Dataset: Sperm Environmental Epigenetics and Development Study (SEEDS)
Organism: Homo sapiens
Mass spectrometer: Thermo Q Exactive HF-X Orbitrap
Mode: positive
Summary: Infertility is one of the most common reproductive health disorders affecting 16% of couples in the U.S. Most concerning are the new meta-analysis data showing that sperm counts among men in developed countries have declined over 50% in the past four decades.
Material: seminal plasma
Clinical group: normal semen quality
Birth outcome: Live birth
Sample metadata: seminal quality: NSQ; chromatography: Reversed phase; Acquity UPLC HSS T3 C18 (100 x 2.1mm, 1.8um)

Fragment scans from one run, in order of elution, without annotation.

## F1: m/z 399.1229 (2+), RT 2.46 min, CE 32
70.0652 / 1.00, 87.0555 / 0.56, 112.0878 / 0.37, 116.0709 / 0.82, 152.0707 / 0.91, 169.0976 / 0.39, 196.0607 / 0.75, 254.1256 / 0.90, 270.0176 / 0.41, 276.0699 / 0.36, 284.5816 / 0.41, 293.5882 / 0.89, 306.5938 / 0.41, 328.0980 / 0.58, 342.0946 / 0.77, 342.6137 / 0.34, 390.6233 / 0.53, 391.1151 / 0.51

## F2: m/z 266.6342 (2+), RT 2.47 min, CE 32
70.0653 / 0.31, 84.0445 / 1.00, 84.0811 / 0.56, 102.0549 / 0.20, 121.0647 / 0.39, 129.1025 / 0.32, 130.0867 / 0.20, 147.1134 / 0.21, 178.0501 / 0.42, 179.0534 / 0.58, 196.0613 / 0.31, 197.0632 / 0.59, 209.0536 / 0.21, 241.0725 / 0.16, 248.1147 / 0.16, 258.1465 / 0.19, 285.0164 / 0.20, 387.1832 / 0.28

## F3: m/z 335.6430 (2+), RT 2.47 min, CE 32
55.0545 / 0.10, 60.0447 / 0.18, 70.0287 / 0.14, 70.0652 / 0.35, 72.0808 / 1.00, 84.0450 / 0.07, 88.0392 / 0.07, 102.0550 / 0.08, 110.0715 / 0.29, 116.0706 / 0.10, 129.0667 / 0.06, 147.0766 / 0.09, 156.0771 / 0.28, 271.1065 / 0.09, 302.7945 / 0.08, 317.2130 / 0.07, 571.2089 / 0.20, 572.1975 / 0.09

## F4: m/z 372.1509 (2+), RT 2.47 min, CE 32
70.0652 / 1.00, 87.0555 / 0.35, 88.0396 / 0.28, 102.0548 / 0.14, 112.0865 / 0.12, 116.0708 / 0.72, 157.0603 / 0.09, 196.0612 / 0.11, 199.0715 / 0.10, 216.0978 / 0.16, 244.0940 / 0.09, 255.1081 / 0.10, 326.1217 / 0.19, 355.6415 / 0.22, 386.2057 / 0.15, 501.2447 / 0.31, 630.2656 / 0.09, 640.2606 / 0.09

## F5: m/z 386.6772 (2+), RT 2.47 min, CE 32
72.0809 / 0.75, 84.0446 / 0.39, 84.0808 / 0.36, 101.0714 / 0.11, 110.0715 / 0.16, 129.1023 / 1.00, 134.0453 / 0.19, 181.0618 / 0.13, 226.1194 / 0.13, 239.1483 / 0.18, 240.1347 / 0.31, 262.1391 / 0.36, 284.0886 / 0.11, 337.1497 / 0.29, 355.1601 / 0.54, 372.1903 / 0.19, 373.1714 / 0.40, 390.1968 / 0.15

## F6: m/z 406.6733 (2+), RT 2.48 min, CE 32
72.0809 / 0.24, 84.0443 / 0.38, 84.0813 / 0.22, 101.0719 / 0.09, 102.0552 / 0.35, 110.0717 / 0.18, 129.1023 / 0.43, 148.0621 / 0.08, 239.1518 / 0.16, 240.1340 / 0.12, 342.1539 / 0.10, 355.1593 / 0.23, 383.1558 / 0.09, 397.6690 / 1.00, 398.1719 / 0.32, 406.6735 / 0.91, 568.2719 / 0.08, 772.3407 / 0.14

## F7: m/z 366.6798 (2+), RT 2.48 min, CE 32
70.0655 / 0.10, 72.0809 / 0.32, 84.0445 / 0.27, 84.0808 / 0.14, 101.0710 / 0.12, 102.0551 / 0.42, 124.0396 / 0.24, 129.1026 / 0.27, 130.0867 / 0.11, 141.0662 / 0.87, 147.1136 / 0.17, 159.0767 / 1.00, 187.0716 / 0.48, 257.1624 / 0.15, 258.1458 / 0.28, 275.1725 / 0.11, 546.2913 / 0.59, 547.2913 / 0.13

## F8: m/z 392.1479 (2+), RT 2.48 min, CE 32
70.0652 / 0.49, 84.0447 / 0.18, 88.0394 / 0.72, 133.0609 / 1.00, 185.0551 / 0.18, 227.0674 / 0.28, 244.0926 / 0.37, 254.1257 / 0.21, 299.0671 / 0.17, 353.6244 / 0.19, 374.6289 / 0.20, 382.6382 / 0.38, 383.1369 / 0.21, 383.6359 / 0.22, 392.1479 / 0.32, 540.2004 / 0.97, 541.2038 / 0.17, 651.2264 / 0.15

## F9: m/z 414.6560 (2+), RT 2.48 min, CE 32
84.0443 / 0.25, 84.0807 / 0.22, 129.1026 / 0.16, 226.1039 / 0.28, 226.5990 / 0.16, 260.6155 / 0.21, 283.6161 / 0.41, 284.1119 / 0.25, 292.6232 / 0.30, 339.1330 / 0.47, 339.6280 / 0.21, 348.1378 / 0.54, 350.1350 / 0.44, 357.1436 / 0.16, 396.6475 / 0.24, 405.6512 / 1.00, 406.1499 / 0.39, 414.6561 / 0.91

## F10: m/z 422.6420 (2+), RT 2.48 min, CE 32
70.0286 / 0.37, 72.0807 / 0.21, 84.0446 / 0.49, 84.0806 / 0.58, 102.0544 / 0.33, 110.0715 / 0.97, 129.1017 / 0.43, 155.0816 / 0.21, 209.1402 / 0.31, 334.1516 / 0.34, 347.1158 / 0.46, 358.1159 / 0.27, 362.1273 / 0.21, 404.6311 / 0.74, 405.1244 / 0.49, 413.6359 / 1.00, 414.1372 / 0.31, 422.6385 / 0.54

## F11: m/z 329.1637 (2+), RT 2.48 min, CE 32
72.0809 / 0.98, 84.0444 / 0.78, 84.0809 / 0.45, 101.0715 / 0.17, 129.1023 / 1.00, 130.0862 / 0.46, 147.1129 / 0.74, 157.0977 / 0.16, 181.0610 / 0.27, 227.0654 / 0.17, 240.1319 / 0.23, 257.1602 / 0.33, 258.1447 / 1.00, 275.1722 / 0.32, 284.0883 / 0.14, 337.1485 / 0.37, 355.1608 / 0.54, 431.2628 / 0.19

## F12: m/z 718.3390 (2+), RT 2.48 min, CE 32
110.0714 / 0.50, 129.1023 / 0.18, 138.0662 / 0.03, 164.1183 / 0.11, 209.1397 / 0.28, 216.1342 / 0.05, 237.1347 / 0.13, 352.1643 / 0.04, 532.3237 / 0.05, 652.2752 / 0.04, 654.2981 / 0.05, 654.7958 / 0.04, 709.3333 / 0.07, 709.8228 / 0.07, 718.3411 / 1.00, 784.4067 / 0.08, 1084.5129 / 0.03, 1199.5278 / 0.07

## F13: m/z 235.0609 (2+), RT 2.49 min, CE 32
70.0651 / 0.04, 74.0062 / 0.04, 74.3177 / 0.02, 84.0443 / 0.02, 102.0550 / 0.02, 110.0710 / 0.03, 116.0704 / 0.04, 120.0110 / 0.04, 151.0559 / 0.02, 174.0592 / 0.02, 189.1315 / 0.03, 202.8986 / 0.02, 216.4842 / 0.02, 216.9910 / 0.03, 217.0482 / 0.04, 235.0610 / 1.00

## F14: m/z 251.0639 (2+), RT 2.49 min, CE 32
63.8199 / 0.10, 74.6507 / 0.09, 84.0449 / 0.19, 102.0551 / 0.12, 130.0506 / 0.16, 135.0167 / 1.00, 139.0366 / 0.12, 144.0122 / 0.39, 148.0426 / 0.21, 158.0824 / 0.21, 167.0809 / 0.09, 206.9816 / 0.18, 216.0312 / 0.58, 229.0568 / 0.18, 234.0430 / 0.38, 236.9440 / 0.14, 251.0675 / 0.65

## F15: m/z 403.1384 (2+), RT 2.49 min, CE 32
59.8099 / 0.37, 84.0449 / 0.80, 110.0718 / 0.44, 129.1042 / 0.54, 141.2054 / 0.36, 195.0857 / 0.54, 345.6187 / 0.47, 367.6028 / 0.41, 376.6086 / 1.00, 393.6227 / 0.48, 417.2052 / 0.37

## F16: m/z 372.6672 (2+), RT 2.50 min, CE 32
70.0294 / 0.09, 70.0652 / 1.00, 87.0551 / 0.37, 88.0392 / 0.28, 102.0551 / 0.17, 112.0867 / 0.09, 116.0706 / 0.73, 196.0618 / 0.09, 216.0995 / 0.22, 226.0864 / 0.09, 244.0932 / 0.11, 255.1144 / 0.09, 326.1237 / 0.15, 334.6389 / 0.11, 355.6410 / 0.21, 386.2134 / 0.11, 501.2470 / 0.32, 502.2387 / 0.10

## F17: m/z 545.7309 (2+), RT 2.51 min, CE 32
84.0444 / 0.11, 84.0808 / 0.19, 110.0714 / 0.34, 129.1023 / 0.22, 167.0930 / 0.07, 195.0874 / 0.13, 227.0659 / 0.08, 244.0925 / 0.10, 276.1547 / 0.11, 314.1358 / 0.05, 355.1250 / 0.06, 424.1900 / 0.05, 432.6990 / 0.07, 472.2042 / 0.17, 472.7048 / 0.07, 536.7263 / 0.10, 537.2233 / 0.06, 545.7314 / 1.00

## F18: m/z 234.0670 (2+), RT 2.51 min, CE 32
60.0447 / 0.23, 70.0652 / 0.42, 74.0059 / 0.66, 84.0446 / 0.20, 116.0707 / 1.00, 120.0114 / 0.90, 122.0272 / 0.14, 130.0504 / 0.29, 145.0603 / 0.34, 147.0770 / 0.33, 150.5540 / 0.63, 158.1191 / 0.12, 173.5567 / 0.58, 188.1286 / 0.60, 202.0533 / 0.18, 202.5531 / 0.15, 219.0800 / 0.43, 251.0687 / 0.12

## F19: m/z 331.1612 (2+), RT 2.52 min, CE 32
60.0445 / 0.25, 70.0290 / 0.45, 72.0808 / 0.84, 84.0813 / 0.29, 88.0394 / 0.17, 129.1024 / 1.00, 145.0609 / 0.17, 173.0563 / 0.23, 226.1181 / 0.34, 239.1502 / 0.21, 240.1360 / 0.23, 262.1404 / 0.23, 264.0923 / 0.23, 273.0974 / 0.42, 287.0949 / 0.33, 372.1874 / 0.18, 373.1729 / 0.36, 390.1989 / 0.17

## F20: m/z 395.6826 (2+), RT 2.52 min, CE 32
72.0809 / 0.68, 84.0446 / 0.54, 84.0807 / 0.33, 101.0709 / 0.15, 102.0548 / 0.19, 129.1023 / 1.00, 134.0449 / 0.20, 181.0613 / 0.15, 239.1497 / 0.24, 240.1336 / 0.38, 262.1403 / 0.40, 284.0885 / 0.14, 337.1515 / 0.26, 355.1610 / 0.63, 372.1884 / 0.20, 373.1718 / 0.53, 383.1563 / 0.15, 390.2021 / 0.21

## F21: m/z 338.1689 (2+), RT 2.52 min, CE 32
72.0810 / 0.89, 84.0444 / 0.95, 84.0807 / 0.41, 101.0710 / 0.29, 102.0549 / 0.33, 129.1027 / 0.84, 130.0870 / 0.41, 147.1129 / 0.75, 181.0610 / 0.32, 227.0651 / 0.16, 240.1348 / 0.19, 249.0483 / 0.28, 257.1607 / 0.29, 258.1452 / 1.00, 275.1712 / 0.30, 355.1598 / 0.59, 374.2403 / 0.16, 431.2623 / 0.25

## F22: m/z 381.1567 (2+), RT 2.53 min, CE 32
70.0287 / 0.22, 70.0652 / 1.00, 72.0807 / 0.15, 84.0447 / 0.75, 84.0807 / 0.48, 88.0391 / 0.13, 102.0544 / 0.14, 110.0710 / 0.58, 129.1027 / 0.37, 133.0612 / 0.25, 155.0822 / 0.18, 163.0719 / 0.14, 185.0928 / 0.15, 244.0937 / 0.28, 301.1178 / 0.12, 324.0769 / 0.19, 352.1553 / 0.11, 470.2337 / 0.12

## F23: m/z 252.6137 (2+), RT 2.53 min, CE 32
84.0445 / 0.73, 84.0812 / 0.27, 86.0964 / 0.36, 110.0715 / 0.80, 129.1023 / 0.68, 130.0502 / 0.95, 136.0762 / 0.85, 147.0762 / 0.30, 176.0823 / 0.25, 209.0922 / 0.24, 215.5897 / 0.32, 221.1032 / 0.83, 226.1190 / 0.23, 235.5874 / 1.00, 249.0986 / 0.88, 261.0971 / 0.24, 319.1407 / 0.21, 430.1716 / 0.48

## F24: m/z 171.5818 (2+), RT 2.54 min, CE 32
72.0442 / 0.22, 89.0711 / 0.44, 110.0712 / 0.34, 114.9711 / 0.15, 115.9703 / 0.13, 128.9870 / 0.14, 130.0657 / 0.13, 132.0810 / 0.24, 139.0038 / 0.23, 140.0661 / 0.49, 143.0743 / 0.16, 154.1231 / 0.24, 155.1178 / 0.17, 156.0764 / 0.18, 157.0182 / 1.00, 158.0171 / 0.89, 163.0682 / 0.30, 170.0598 / 0.31

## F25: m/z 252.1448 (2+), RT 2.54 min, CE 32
84.0445 / 0.71, 84.0808 / 0.27, 86.0965 / 0.39, 88.0396 / 0.21, 102.0551 / 0.20, 110.0714 / 0.46, 129.1024 / 0.71, 130.0501 / 1.00, 136.0764 / 0.48, 147.0768 / 0.31, 181.0974 / 0.29, 209.0918 / 0.27, 215.5903 / 0.17, 221.1031 / 0.42, 226.1180 / 0.28, 235.5872 / 0.45, 249.0988 / 0.49, 430.1709 / 0.29

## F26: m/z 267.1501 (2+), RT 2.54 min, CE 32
84.0808 / 0.23, 86.0965 / 0.17, 106.0500 / 0.10, 129.1024 / 1.00, 130.1054 / 0.05, 198.1239 / 0.27, 226.1188 / 0.39, 244.1292 / 0.56, 245.1330 / 0.06, 260.1970 / 0.14, 329.2181 / 0.07, 339.2026 / 0.10, 340.1897 / 0.06, 347.2298 / 0.07, 357.2126 / 0.28, 444.2455 / 0.06, 462.2553 / 0.34, 463.2604 / 0.07

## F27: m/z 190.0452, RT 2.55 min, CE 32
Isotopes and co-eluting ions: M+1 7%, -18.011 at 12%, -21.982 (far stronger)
62.9820 / 0.56, 72.9372 / 0.03, 100.0392 / 0.03, 130.0235 / 0.04, 144.0668 / 0.03, 144.1012 / 0.05, 146.0436 / 0.02, 172.0343 / 0.03, 190.0453 / 1.00

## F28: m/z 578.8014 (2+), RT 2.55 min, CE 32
84.0809 / 0.08, 110.0714 / 0.11, 129.1023 / 0.24, 130.0499 / 0.06, 140.0702 / 0.05, 147.0770 / 0.08, 186.1243 / 0.05, 195.0871 / 0.07, 203.1024 / 0.14, 231.0980 / 0.10, 234.1081 / 0.09, 240.1344 / 0.07, 323.1836 / 0.04, 419.2260 / 0.06, 556.2833 / 0.08, 569.8011 / 0.04, 570.2967 / 0.05, 578.8019 / 1.00

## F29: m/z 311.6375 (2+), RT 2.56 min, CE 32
60.0447 / 0.39, 72.0808 / 0.20, 84.0815 / 0.08, 88.0391 / 0.14, 105.0659 / 0.13, 106.0500 / 0.45, 110.0717 / 0.17, 127.0864 / 0.10, 175.0697 / 0.08, 184.0271 / 0.08, 187.1077 / 1.00, 188.1098 / 0.09, 193.0819 / 0.09, 202.0389 / 0.08, 215.1023 / 0.21, 216.0977 / 0.26, 268.0937 / 0.09, 286.1054 / 0.08

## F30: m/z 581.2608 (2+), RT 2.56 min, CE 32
84.0810 / 0.19, 105.0661 / 1.00, 129.1025 / 0.76, 181.0610 / 0.41, 186.1230 / 0.31, 199.0713 / 0.21, 216.0980 / 0.96, 244.0914 / 0.13, 261.1550 / 0.22, 331.1238 / 0.26, 370.2147 / 0.18, 445.2411 / 0.58, 532.2747 / 0.28, 572.7503 / 0.20, 581.2618 / 0.53, 703.3360 / 0.33, 946.4301 / 0.60, 947.4076 / 0.24

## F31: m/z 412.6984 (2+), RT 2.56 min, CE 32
70.0288 / 0.08, 72.0811 / 0.12, 84.0449 / 0.10, 84.0810 / 0.53, 110.0716 / 0.39, 129.1024 / 0.59, 178.1348 / 0.10, 209.1409 / 0.09, 333.6485 / 0.09, 342.1604 / 0.10, 366.1737 / 0.07, 376.1909 / 0.09, 390.1877 / 0.40, 398.7047 / 0.20, 399.2047 / 0.07, 412.6986 / 1.00, 430.0782 / 0.07, 593.2625 / 0.10

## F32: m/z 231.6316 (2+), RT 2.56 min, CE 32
60.0444 / 0.24, 70.0291 / 0.42, 84.0801 / 0.32, 86.0964 / 0.54, 106.0498 / 0.39, 129.1025 / 0.94, 131.9746 / 0.58, 155.0026 / 0.19, 157.9896 / 0.34, 173.0140 / 0.64, 183.9123 / 0.86, 199.9437 / 0.20, 200.0001 / 0.55, 201.9226 / 0.21, 213.9217 / 0.54, 217.9541 / 0.40, 218.0110 / 1.00, 347.2278 / 0.35

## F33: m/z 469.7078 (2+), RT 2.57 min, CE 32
84.0446 / 0.15, 101.0707 / 0.06, 102.0548 / 0.05, 110.0716 / 0.40, 221.1030 / 0.04, 249.1006 / 0.04, 341.1579 / 0.07, 349.6705 / 0.03, 396.6743 / 0.04, 405.1855 / 0.04, 447.2027 / 0.03, 452.1912 / 0.03, 455.7037 / 0.09, 460.6989 / 0.08, 461.1967 / 0.20, 461.6898 / 0.06, 469.7076 / 1.00, 544.2459 / 0.04

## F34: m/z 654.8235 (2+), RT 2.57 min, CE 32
101.0711 / 0.05, 105.0659 / 0.04, 106.0495 / 0.05, 129.1021 / 0.47, 186.1225 / 0.05, 187.1090 / 0.05, 193.0826 / 0.06, 216.0977 / 0.09, 297.1604 / 0.04, 303.1305 / 0.04, 330.1806 / 0.04, 558.7911 / 0.09, 559.2875 / 0.06, 602.3086 / 0.05, 645.8179 / 0.06, 646.3032 / 0.06, 654.8239 / 1.00, 901.4933 / 0.05

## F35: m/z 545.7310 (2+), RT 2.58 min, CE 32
84.0809 / 0.40, 100.9452 / 0.19, 101.0714 / 0.32, 110.0714 / 1.00, 129.1029 / 0.56, 136.1498 / 0.18, 193.3039 / 0.20, 298.2721 / 0.21, 545.7314 / 0.89

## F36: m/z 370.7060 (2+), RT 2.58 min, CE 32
84.0807 / 0.14, 86.0965 / 0.34, 87.0553 / 0.15, 110.0714 / 1.00, 129.1023 / 0.26, 132.1019 / 0.06, 155.0933 / 0.19, 212.0963 / 0.07, 249.0977 / 0.13, 266.1242 / 0.22, 296.6460 / 0.12, 305.1552 / 0.11, 305.6525 / 0.10, 314.1650 / 0.19, 348.1963 / 0.07, 362.1933 / 0.15, 370.7060 / 0.85, 495.2649 / 0.07

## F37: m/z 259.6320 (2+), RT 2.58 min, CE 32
70.0652 / 0.21, 72.0809 / 0.30, 85.0289 / 0.12, 88.0393 / 0.31, 102.0550 / 0.13, 112.0870 / 0.13, 127.0867 / 0.27, 130.0503 / 0.13, 142.0861 / 0.14, 148.0606 / 0.13, 152.0707 / 0.21, 175.1043 / 0.12, 187.1077 / 0.83, 242.1136 / 0.17, 286.1505 / 0.23, 287.1356 / 0.16, 304.1611 / 1.00, 403.2291 / 0.16

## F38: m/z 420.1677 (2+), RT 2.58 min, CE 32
84.0444 / 0.21, 88.0389 / 0.08, 110.0713 / 0.53, 156.0767 / 0.04, 195.0761 / 0.06, 241.0820 / 0.06, 271.1045 / 0.07, 330.6480 / 0.10, 339.6515 / 0.40, 340.1523 / 0.10, 353.6494 / 0.13, 354.1466 / 0.06, 362.6559 / 0.10, 411.1623 / 0.14, 420.1675 / 1.00, 454.2025 / 0.05, 497.2422 / 0.05, 569.2306 / 0.08

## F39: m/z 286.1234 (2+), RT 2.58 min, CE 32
60.0558 / 0.15, 70.0653 / 1.00, 84.0445 / 0.25, 102.0556 / 0.23, 112.0869 / 0.46, 140.0825 / 0.20, 157.1084 / 0.75, 213.5603 / 0.14, 222.0702 / 0.16, 227.1038 / 0.35, 234.5851 / 0.19, 235.6016 / 0.13, 250.6077 / 0.15, 262.1127 / 0.61, 262.6165 / 0.16, 268.1441 / 0.22, 277.1206 / 0.16, 470.1949 / 0.26

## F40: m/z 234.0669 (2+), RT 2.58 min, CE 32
70.0652 / 0.36, 74.0059 / 0.65, 76.0216 / 0.14, 84.0444 / 0.22, 116.0709 / 1.00, 120.0116 / 0.80, 122.0269 / 0.14, 127.5521 / 0.19, 130.0507 / 0.19, 145.0496 / 0.11, 150.5553 / 0.50, 170.1181 / 0.14, 173.5579 / 0.55, 198.1129 / 0.18, 202.0470 / 0.11, 202.5515 / 0.15, 217.0646 / 0.16, 219.0775 / 0.37

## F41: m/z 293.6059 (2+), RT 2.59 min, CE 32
84.0809 / 0.34, 86.0964 / 0.22, 90.9477 / 0.12, 128.1069 / 0.11, 132.1019 / 0.15, 132.9580 / 0.12, 160.9531 / 0.12, 161.0327 / 0.38, 202.9640 / 0.18, 204.0836 / 0.13, 230.1390 / 0.31, 246.9536 / 0.12, 248.0975 / 0.10, 258.1342 / 0.37, 264.9635 / 0.19, 270.0990 / 0.17, 276.1442 / 1.00, 279.1047 / 0.21

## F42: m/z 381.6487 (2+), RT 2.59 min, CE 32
57.3397 / 0.07, 60.0445 / 0.11, 70.0653 / 0.32, 72.0812 / 0.14, 84.0807 / 0.13, 88.0392 / 0.15, 110.0714 / 1.00, 129.1020 / 0.11, 133.0610 / 0.11, 172.6206 / 0.08, 209.1415 / 0.14, 244.0936 / 0.10, 325.1512 / 0.09, 352.1621 / 0.10, 377.1807 / 0.08, 436.2213 / 0.10

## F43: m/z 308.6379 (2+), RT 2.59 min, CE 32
70.0289 / 0.31, 70.0652 / 1.00, 74.0236 / 0.10, 86.0966 / 0.06, 88.0395 / 0.11, 112.0866 / 0.10, 116.0708 / 0.63, 185.0570 / 0.06, 251.5981 / 0.26, 252.0998 / 0.06, 255.1087 / 0.11, 272.1368 / 0.09, 300.1219 / 0.08, 386.2131 / 0.11, 387.1620 / 0.26, 473.2105 / 0.07, 501.2176 / 0.25, 502.1948 / 0.25

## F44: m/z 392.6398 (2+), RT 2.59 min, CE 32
70.0652 / 0.68, 76.0394 / 0.22, 84.0443 / 0.25, 88.0395 / 0.67, 110.0717 / 0.41, 133.0610 / 1.00, 149.0237 / 0.28, 185.0532 / 0.18, 227.0652 / 0.19, 244.0935 / 0.40, 260.1261 / 0.15, 282.1094 / 0.15, 339.1258 / 0.17, 360.6718 / 0.16, 369.1380 / 0.47, 375.1222 / 0.25, 525.1541 / 0.17, 541.1907 / 0.73

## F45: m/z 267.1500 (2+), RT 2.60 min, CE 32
84.0806 / 0.20, 86.0963 / 0.13, 86.4140 / 0.06, 106.0499 / 0.10, 129.1024 / 1.00, 136.0614 / 0.06, 141.0656 / 0.07, 198.1244 / 0.24, 226.1180 / 0.41, 244.1302 / 0.50, 260.1964 / 0.15, 329.2177 / 0.07, 336.8770 / 0.05, 339.2015 / 0.08, 347.2252 / 0.05, 357.2123 / 0.25, 462.2562 / 0.28, 463.2600 / 0.11

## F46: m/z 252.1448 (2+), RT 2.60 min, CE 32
65.6210 / 0.18, 70.0288 / 0.26, 70.0654 / 0.50, 72.0810 / 0.32, 84.0440 / 1.00, 102.0549 / 0.32, 112.0870 / 0.36, 116.0721 / 0.18, 130.0492 / 0.42, 154.7061 / 0.20, 175.1196 / 0.25, 181.0980 / 0.59, 187.1063 / 0.25, 211.0963 / 0.21, 216.9731 / 0.21, 234.0859 / 0.32, 237.9101 / 0.28, 286.1528 / 0.44

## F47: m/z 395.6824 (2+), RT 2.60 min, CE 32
72.0808 / 0.58, 84.0446 / 0.58, 84.0807 / 0.36, 101.0706 / 0.14, 102.0551 / 0.21, 110.0716 / 0.17, 129.1024 / 1.00, 134.0446 / 0.23, 227.0653 / 0.14, 239.1497 / 0.22, 240.1330 / 0.34, 262.1402 / 0.40, 267.0584 / 0.25, 337.1500 / 0.27, 355.1621 / 0.57, 372.1885 / 0.20, 373.1723 / 0.47, 390.1989 / 0.19

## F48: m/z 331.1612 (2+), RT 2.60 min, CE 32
70.0652 / 0.22, 72.0809 / 0.36, 84.0445 / 0.74, 102.0551 / 0.66, 112.0871 / 0.19, 115.0867 / 0.12, 130.0501 / 0.26, 148.0605 / 0.20, 157.1087 / 0.17, 183.1130 / 1.00, 211.1076 / 0.13, 304.1481 / 0.11, 367.2089 / 0.35, 397.1829 / 0.28, 415.1942 / 0.12, 433.2033 / 0.17, 468.2581 / 0.19, 496.2520 / 0.31

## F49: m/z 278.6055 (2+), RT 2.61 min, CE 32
72.0810 / 0.06, 156.5712 / 0.11, 165.5764 / 0.19, 174.5818 / 0.12, 184.0684 / 0.10, 185.1046 / 0.07, 193.0733 / 0.08, 205.0792 / 0.55, 205.5785 / 0.09, 214.0846 / 1.00, 214.5856 / 0.14, 221.0933 / 0.08, 223.0901 / 0.34, 223.5903 / 0.05, 255.6019 / 0.05, 269.5987 / 0.11, 270.0977 / 0.06, 278.6058 / 0.35

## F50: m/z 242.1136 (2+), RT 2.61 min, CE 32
55.0546 / 0.31, 70.0652 / 0.55, 72.0809 / 0.53, 84.0445 / 0.51, 98.0238 / 0.22, 102.0551 / 0.35, 110.0238 / 0.36, 112.0869 / 0.40, 130.0500 / 0.53, 148.0606 / 0.29, 152.0706 / 1.00, 157.1092 / 0.18, 159.5819 / 0.31, 168.5872 / 0.29, 183.9124 / 0.53, 242.1112 / 0.18, 286.1509 / 0.43, 304.1617 / 0.53

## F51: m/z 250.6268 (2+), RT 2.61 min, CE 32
70.0653 / 0.48, 72.0809 / 0.43, 84.0443 / 0.37, 88.0395 / 0.28, 102.0550 / 0.47, 110.0237 / 0.13, 112.0871 / 0.37, 127.0868 / 0.38, 130.0499 / 0.31, 141.1026 / 0.45, 152.0708 / 0.47, 157.1088 / 0.31, 169.0969 / 0.20, 187.1080 / 0.56, 239.1505 / 0.24, 286.1510 / 1.00, 287.1514 / 0.12, 304.1622 / 0.37

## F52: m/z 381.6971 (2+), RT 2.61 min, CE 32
60.0447 / 0.17, 70.0652 / 1.00, 84.0446 / 0.10, 86.0966 / 0.09, 88.0393 / 0.17, 110.0714 / 0.73, 129.1028 / 0.17, 133.0606 / 0.38, 163.0720 / 0.13, 227.0672 / 0.10, 242.1147 / 0.13, 244.0926 / 0.31, 249.0988 / 0.08, 260.1263 / 0.18, 266.1267 / 0.08, 301.1154 / 0.08, 325.1553 / 0.21, 381.6975 / 0.80

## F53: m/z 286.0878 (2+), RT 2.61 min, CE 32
60.0558 / 0.18, 70.0653 / 1.00, 72.0812 / 0.10, 84.0441 / 0.23, 98.0594 / 0.14, 102.0551 / 0.23, 112.0870 / 0.56, 130.0502 / 0.10, 140.0819 / 0.18, 157.1086 / 0.79, 213.5576 / 0.10, 227.1028 / 0.37, 229.0783 / 0.09, 234.0702 / 0.14, 234.5863 / 0.38, 268.1461 / 0.20, 269.1253 / 0.13, 277.5848 / 0.14

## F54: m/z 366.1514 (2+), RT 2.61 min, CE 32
70.0288 / 0.19, 70.0653 / 1.00, 88.0393 / 0.51, 110.0717 / 0.09, 116.0707 / 0.72, 138.0550 / 0.18, 185.0557 / 0.23, 255.1070 / 0.12, 272.1362 / 0.09, 308.6352 / 0.07, 309.1118 / 0.11, 366.1482 / 0.07, 386.2163 / 0.14, 387.1595 / 0.13, 501.2392 / 0.24, 502.1919 / 0.11, 616.2467 / 0.11, 617.2102 / 0.09

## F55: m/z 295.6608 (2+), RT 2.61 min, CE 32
60.0447 / 0.29, 69.0703 / 0.16, 84.0445 / 0.30, 84.0808 / 0.19, 86.0965 / 0.35, 102.0551 / 0.13, 106.0500 / 1.00, 129.1023 / 0.63, 169.0986 / 0.14, 220.1367 / 0.21, 226.1200 / 0.22, 238.1544 / 0.36, 268.0623 / 0.11, 277.1453 / 0.16, 337.1502 / 0.22, 354.1758 / 0.14, 371.2041 / 0.09, 467.2575 / 0.21

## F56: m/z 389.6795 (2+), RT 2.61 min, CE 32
84.0449 / 0.14, 86.0967 / 0.24, 110.0721 / 0.23, 129.1026 / 0.16, 158.0936 / 0.11, 175.1197 / 0.39, 187.1083 / 0.30, 244.6110 / 0.13, 253.6111 / 0.16, 274.1870 / 0.74, 293.6083 / 0.13, 302.6123 / 0.14, 311.1239 / 0.39, 324.6284 / 0.17, 333.1381 / 0.43, 367.6688 / 0.36, 368.1704 / 0.12, 389.6797 / 1.00

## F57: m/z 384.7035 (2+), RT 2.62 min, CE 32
84.0444 / 0.11, 84.0811 / 0.13, 86.0966 / 0.18, 101.0712 / 0.05, 110.0715 / 1.00, 129.1024 / 0.22, 130.0501 / 0.29, 138.0659 / 0.04, 147.0765 / 0.36, 155.0933 / 0.16, 249.0975 / 0.08, 266.1229 / 0.11, 302.6639 / 0.04, 367.1875 / 0.07, 381.1515 / 0.04, 384.7035 / 0.84, 509.2450 / 0.04, 604.3260 / 0.04

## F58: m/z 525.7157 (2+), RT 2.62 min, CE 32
83.0604 / 0.04, 110.0714 / 1.00, 111.0746 / 0.04, 138.0664 / 0.05, 164.1185 / 0.12, 209.1401 / 0.31, 237.1350 / 0.20, 253.0921 / 0.07, 262.1029 / 0.04, 399.1606 / 0.04, 452.6826 / 0.12, 453.1832 / 0.04, 516.7181 / 0.03, 517.2133 / 0.05, 525.7164 / 0.59, 652.2681 / 0.04, 814.2977 / 0.08

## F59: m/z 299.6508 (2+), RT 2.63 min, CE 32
84.0444 / 0.89, 102.0550 / 0.41, 110.0714 / 0.90, 130.0501 / 1.00, 147.0766 / 0.25, 178.1343 / 0.16, 199.0710 / 0.24, 223.1555 / 0.50, 251.1500 / 0.51, 265.0191 / 0.17, 281.0511 / 0.92, 282.0526 / 0.24, 282.1323 / 0.21, 283.0409 / 0.27, 290.1606 / 0.13, 365.1914 / 0.17, 434.2122 / 0.18, 452.2267 / 0.18

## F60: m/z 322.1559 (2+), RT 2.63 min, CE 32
70.0652 / 0.24, 72.0808 / 0.33, 84.0444 / 0.74, 102.0549 / 0.59, 112.0869 / 0.20, 115.0868 / 0.12, 130.0500 / 0.32, 148.0603 / 0.20, 157.1087 / 0.19, 183.1128 / 1.00, 184.1143 / 0.10, 211.1077 / 0.14, 304.1477 / 0.10, 367.2091 / 0.36, 397.1828 / 0.33, 415.1937 / 0.13, 468.2550 / 0.23, 496.2513 / 0.33
